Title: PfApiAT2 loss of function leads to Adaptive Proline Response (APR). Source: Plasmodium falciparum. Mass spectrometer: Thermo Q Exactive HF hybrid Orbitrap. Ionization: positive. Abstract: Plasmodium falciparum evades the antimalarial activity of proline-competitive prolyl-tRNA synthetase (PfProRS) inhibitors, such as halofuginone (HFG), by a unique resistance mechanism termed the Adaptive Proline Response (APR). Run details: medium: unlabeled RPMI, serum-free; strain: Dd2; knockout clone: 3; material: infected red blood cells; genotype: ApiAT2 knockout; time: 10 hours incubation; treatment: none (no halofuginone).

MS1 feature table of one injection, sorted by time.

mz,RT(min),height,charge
229.193,2.06,6.6e5,-
380.336,2.06,6.1e5,-
141.091,2.06,5.9e5,-
331.128,2.06,4.1e5,-
673.285,2.06,4.1e5,-
125.096,2.06,4.0e5,-
85.065,2.06,3.8e5,-
235.154,2.06,3.7e5,-
547.520,2.06,3.5e5,-
165.127,2.06,3.5e5,-
384.310,2.06,3.3e5,-
382.294,2.06,3.2e5,-
221.190,2.06,3.2e5,-
127.112,2.06,3.0e5,-
308.243,2.06,2.9e5,-
519.488,2.06,2.9e5,-
480.176,2.06,2.8e5,-
179.143,2.06,2.3e6,1
350.305,2.06,1.5e6,1
368.315,2.06,1.3e6,1
268.227,2.06,1.2e6,1
528.234,2.06,1.0e6,1
361.139,2.06,8.8e5,1
151.148,2.06,8.3e5,-
133.101,2.06,7.7e5,-
183.078,2.06,7.6e5,-
296.258,2.06,7.5e5,-
375.154,2.06,7.5e5,1
482.228,2.06,6.6e5,1
137.096,2.06,6.4e5,-
183.138,2.06,6.2e5,-
123.117,2.06,5.2e5,-
645.291,2.06,4.7e5,-
438.378,2.06,4.5e5,-
172.169,2.06,4.4e5,-
139.075,2.06,4.2e5,-
154.086,2.06,4.1e5,-
391.149,2.06,3.9e5,-
83.086,2.06,3.9e5,-
450.202,2.06,3.9e5,-
172.133,2.06,3.7e5,-
387.303,2.06,3.3e5,-
437.373,2.06,3.3e5,-
179.107,2.06,3.3e5,-
217.162,2.06,3.3e5,-
208.169,2.06,3.3e5,-
197.154,2.07,2.6e6,1
372.347,2.07,2.6e6,1
333.144,2.07,2.3e6,1
200.164,2.07,2.1e6,1
181.026,2.07,2.1e6,-
254.211,2.07,1.9e6,1
109.101,2.07,1.7e6,-
147.931,2.07,1.6e6,-
377.045,2.07,1.5e6,-
95.086,2.07,1.4e6,-
353.047,2.07,1.4e6,1
161.132,2.07,1.3e6,1
488.358,2.07,1.2e6,1
149.931,2.07,1.2e6,-
229.180,2.07,1.0e6,-
532.384,2.07,9.4e5,1
155.106,2.07,9.3e5,-
240.196,2.07,9.2e5,1
188.958,2.07,8.3e5,-
190.957,2.07,7.9e5,-
215.164,2.07,7.7e5,-
198.053,2.07,7.6e5,-
167.107,2.07,7.5e5,-
347.159,2.07,7.0e5,-
119.086,2.07,6.5e5,-
181.159,2.07,6.4e5,-
111.081,2.07,6.3e5,-
151.112,2.07,6.1e5,-
81.070,2.07,5.7e5,-
273.253,2.07,5.7e5,-
198.076,2.07,5.3e5,-
169.122,2.07,5.2e5,-
239.200,2.07,5.2e5,-
272.222,2.07,5.1e5,-
245.138,2.07,5.0e5,-
314.305,2.07,5.0e5,-
107.070,2.07,4.8e5,-
199.169,2.07,4.7e5,-
377.170,2.07,4.6e5,-
283.107,2.07,4.4e5,-
289.144,2.07,4.1e5,-
294.242,2.07,3.8e5,-
468.389,2.07,3.6e5,-
109.065,2.07,3.5e5,-
419.351,2.07,3.5e5,-
149.096,2.07,3.4e5,-
279.093,2.07,3.3e5,-
458.347,2.07,3.2e5,-
386.326,2.07,3.2e5,-
546.400,2.07,3.1e5,-
482.405,2.07,3.0e5,-
180.175,2.07,3.0e5,-
767.374,2.07,2.8e5,-
163.133,2.07,1.8e6,1
212.165,2.07,1.3e6,-
385.346,2.07,1.2e6,1
227.212,2.07,1.1e6,1
444.331,2.07,1.1e6,1
186.149,2.07,8.1e5,-
198.149,2.07,7.6e5,-
401.341,2.07,7.5e5,1
209.117,2.07,6.5e5,-
424.363,2.07,6.2e5,-
212.092,2.07,6.0e5,-
258.206,2.07,6.0e5,-
210.185,2.07,5.6e5,-
129.091,2.07,5.6e5,-
153.091,2.07,5.3e5,-
147.117,2.07,5.0e5,-
97.101,2.07,4.9e5,-
135.117,2.07,4.8e5,-
576.410,2.07,4.8e5,1
163.148,2.07,4.4e5,-
230.175,2.07,4.3e5,-
149.132,2.07,4.0e5,-
234.162,2.07,3.7e5,-
139.112,2.07,3.4e5,-
135.080,2.07,3.4e5,-
165.164,2.07,3.3e5,-
245.174,2.07,3.3e5,-
238.216,2.07,2.8e5,-
105.070,2.07,2.8e5,-
113.096,2.07,2.8e5,-
300.289,2.07,3.0e6,1
601.519,2.07,1.8e6,1
603.535,2.07,1.7e6,1
369.351,2.07,1.3e6,1
599.504,2.07,1.1e6,1
207.159,2.07,9.0e5,-
575.503,2.07,5.1e5,1
229.143,2.07,4.5e5,-
700.571,2.07,4.0e5,1
107.086,2.07,3.9e5,-
597.488,2.07,3.7e5,1
270.242,2.07,3.6e5,-
89.060,2.07,3.2e5,-
360.060,2.07,3.1e5,-
313.273,2.08,1.4e6,1
625.518,2.08,9.8e5,1
623.503,2.08,4.5e5,1
651.534,2.08,3.7e5,-
682.560,2.08,2.9e5,-
130.159,2.08,1.7e6,1
612.555,2.08,1.6e6,1
634.540,2.08,8.8e5,-
577.519,2.08,7.9e5,1
627.534,2.08,4.2e5,1
170.117,2.08,3.6e5,-
605.550,2.08,3.5e5,-
661.559,2.08,3.3e5,-
339.289,2.09,2.6e6,-
638.571,2.09,1.8e6,1
230.140,2.09,1.6e6,-
640.587,2.09,7.6e5,1
610.540,2.09,6.2e5,-
337.273,2.09,4.4e5,1
186.212,2.09,3.0e5,-
760.583,2.09,4.0e5,1
550.628,2.09,3.0e5,-
636.555,2.10,1.1e6,1
341.304,2.10,5.9e5,1
658.540,2.10,3.4e5,-
214.079,2.10,3.4e5,-
165.087,2.10,3.3e5,-
660.556,2.10,7.0e5,-
340.292,2.10,6.1e5,-
214.081,2.10,3.2e5,-
122.081,2.10,2.9e5,-
635.543,2.11,3.2e5,-
118.065,2.11,1.0e6,-
662.571,2.11,4.3e5,-
160.023,2.12,3.8e5,-
141.000,2.12,2.0e6,1
186.213,2.12,3.7e5,-
80.948,2.13,4.2e5,-
83.060,2.13,3.2e5,-
166.097,2.13,2.9e5,-
118.065,2.15,1.4e6,-
104.107,2.15,3.2e5,-
147.076,2.15,3.1e5,-
146.081,2.15,2.9e5,-
130.159,2.16,2.2e6,-
284.331,2.16,1.3e6,1
340.047,2.16,4.5e5,-
338.050,2.16,4.4e5,-
446.053,2.16,3.3e5,-
444.056,2.16,3.2e5,-
187.218,2.16,3.0e5,-
211.063,2.16,2.8e5,-
80.948,2.17,4.5e5,-
249.071,2.17,3.0e5,-
118.065,2.18,1.3e6,1
108.081,2.18,5.6e5,-
214.116,2.19,1.9e6,-
118.065,2.19,1.1e6,-
247.074,2.20,1.0e6,-
118.065,2.22,1.1e6,-
102.128,2.22,6.8e5,-
462.349,2.23,2.9e5,1
102.128,2.25,7.1e5,-
504.324,2.35,2.2e6,1
487.297,2.35,1.1e6,1
532.355,2.35,1.0e6,1
125.090,2.36,3.9e5,-
675.675,2.36,3.2e5,-
256.227,2.39,7.0e5,1
315.133,2.40,6.3e5,1
250.177,2.40,6.0e5,-
273.253,2.40,6.5e5,1
328.321,2.40,4.2e5,1
211.169,2.41,2.9e6,1
193.159,2.41,2.6e6,1
175.148,2.41,1.3e6,1
197.154,2.41,9.4e5,-
109.101,2.41,4.4e5,-
326.305,2.41,3.0e5,1
179.143,2.42,7.0e5,-
161.132,2.42,4.4e5,1
244.190,2.43,2.7e6,1
300.289,2.43,3.7e5,-
372.347,2.43,3.5e5,-
74.096,2.45,2.8e6,-
207.159,2.45,7.5e5,1
301.118,2.46,1.5e6,-
200.164,2.46,1.1e6,-
100.076,2.47,3.2e5,-
333.144,2.49,5.9e5,1
242.211,2.49,5.6e5,1
212.164,2.49,4.9e5,-
186.149,2.49,3.7e5,-
212.092,2.49,3.1e5,-
198.149,2.49,3.3e5,-
74.096,2.51,2.9e6,-
172.133,2.57,6.1e5,-
127.050,2.57,2.0e6,-
155.106,2.58,4.0e5,-
74.096,2.59,2.2e6,-
127.050,2.61,2.4e6,-
127.050,2.63,2.7e6,-
630.191,2.64,1.2e6,1
74.096,2.65,2.4e6,-
361.139,2.65,6.6e5,-
683.194,2.65,4.3e5,1
127.050,2.65,3.1e6,-
250.987,2.65,2.8e6,-
265.003,2.65,9.6e5,-
123.081,2.65,5.0e5,-
181.159,2.65,3.1e5,1
74.096,2.66,2.1e6,-
127.050,2.66,2.9e6,-
216.196,2.66,2.9e6,1
113.035,2.68,9.6e5,-
113.035,2.70,1.0e6,-
118.065,2.70,7.3e5,-
127.050,2.73,2.9e6,-
113.035,2.74,1.2e6,-
130.159,2.74,8.6e5,-
355.063,2.74,2.7e6,1
251.185,2.74,4.9e5,-
113.035,2.76,1.1e6,-
118.065,2.76,6.6e5,-
108.081,2.76,8.0e5,1
192.051,2.76,3.3e5,-
74.096,2.78,1.6e6,-
267.097,2.78,5.1e5,-
120.045,2.78,3.5e5,-
698.213,2.79,8.5e5,-
666.131,2.79,7.6e5,-
699.207,2.79,7.2e5,1
118.065,2.79,6.3e5,-
74.463,2.79,2.9e5,-
674.134,2.79,1.1e6,-
74.352,2.80,1.2e6,-
697.210,2.80,1.9e6,-
74.574,2.80,3.4e5,-
72.460,2.82,3.9e5,-
74.352,2.83,1.7e6,-
655.153,2.83,1.4e6,-
673.182,2.83,1.0e6,-
668.187,2.83,8.1e5,-
74.463,2.83,6.1e5,-
74.351,2.83,5.5e5,-
72.460,2.83,5.0e5,-
74.574,2.83,4.4e5,-
657.202,2.85,4.9e5,1
656.156,2.86,3.1e5,-
118.065,2.86,6.7e5,-
690.107,2.87,4.2e5,-
650.157,2.88,7.4e5,-
74.463,2.88,5.8e5,-
667.184,2.89,2.2e6,-
74.352,2.89,1.5e6,-
130.159,2.90,3.8e5,1
74.352,2.91,1.5e6,-
669.155,2.91,6.3e5,-
74.463,2.91,5.6e5,-
665.168,2.92,3.5e5,-
74.574,2.92,4.2e5,-
118.065,2.95,5.5e5,-
74.096,2.97,8.2e5,-
684.141,2.98,3.5e5,-
616.155,3.00,7.9e5,-
74.096,3.00,7.3e5,-
72.460,3.01,3.5e5,-
74.352,3.02,1.5e6,-
108.081,3.02,6.2e5,-
74.463,3.02,5.5e5,-
74.574,3.02,4.1e5,-
74.096,3.03,7.5e5,-
668.146,3.03,1.2e6,-
120.045,3.04,5.1e5,-
108.081,3.06,6.8e5,-
72.460,3.06,3.5e5,-
74.352,3.07,1.2e6,-
686.176,3.07,2.9e5,-
670.148,3.07,2.8e5,-
113.035,3.08,1.2e6,-
74.096,3.08,1.1e6,-
632.170,3.09,1.8e6,-
74.351,3.09,4.5e5,-
74.574,3.09,3.3e5,-
72.460,3.11,2.8e5,-
520.509,3.11,2.8e5,1
74.096,3.12,1.2e6,-
74.352,3.12,1.1e6,-
675.136,3.12,4.7e5,-
676.131,3.12,4.2e5,1
631.162,3.15,4.0e5,-
669.135,3.15,3.1e5,-
268.100,3.15,2.8e5,-
666.131,3.15,7.3e5,-
118.065,3.16,6.5e5,-
127.050,3.17,2.7e6,1
651.144,3.17,2.4e6,-
120.045,3.17,1.4e6,-
144.982,3.17,3.0e5,-
267.097,3.17,1.9e6,-
667.139,3.17,1.3e6,-
192.051,3.23,1.8e6,1
74.096,3.23,1.4e6,-
130.159,3.24,8.6e5,-
120.045,3.27,7.0e5,-
74.352,3.27,3.9e5,-
118.065,3.28,7.3e5,-
170.081,3.29,2.9e5,-
220.118,3.31,1.1e6,-
74.096,3.32,1.2e6,-
127.050,3.34,5.5e5,-
186.213,3.34,3.5e5,-
245.076,3.34,1.2e6,1
118.065,3.35,6.8e5,-
356.066,3.36,1.3e6,-
108.081,3.37,1.3e6,-
108.081,3.38,1.6e6,-
347.123,3.38,1.1e6,-
212.164,3.38,9.3e5,1
114.092,3.38,7.8e5,-
123.081,3.38,3.9e5,-
138.055,3.38,2.9e5,-
74.096,3.40,1.4e6,-
114.092,3.40,1.1e6,-
186.230,3.41,3.6e5,-
152.070,3.41,3.3e5,-
130.159,3.43,1.2e6,-
250.987,3.43,1.7e6,-
685.173,3.43,8.5e5,-
633.174,3.43,7.7e5,-
118.065,3.43,7.5e5,-
130.159,3.44,1.1e6,-
686.177,3.46,3.6e5,-
687.171,3.46,3.2e5,-
108.081,3.49,1.6e6,-
118.065,3.50,6.7e5,-
74.096,3.52,1.7e6,-
144.065,3.53,6.3e5,1
80.049,3.53,5.0e5,-
114.092,3.53,2.2e6,1
130.159,3.53,1.5e6,-
208.064,3.53,1.1e6,-
186.214,3.54,3.4e5,-
74.096,3.55,1.7e6,-
186.230,3.58,3.9e5,-
214.079,3.59,2.9e5,-
108.081,3.60,1.6e6,-
80.948,3.60,2.9e5,-
74.096,3.60,1.9e6,-
130.159,3.61,1.6e6,-
144.982,3.61,3.9e5,-
138.055,3.61,3.8e5,-
678.175,3.65,2.5e6,1
114.092,3.65,1.7e6,-
130.159,3.65,1.7e6,-
714.152,3.65,3.8e5,-
731.179,3.65,1.3e6,1
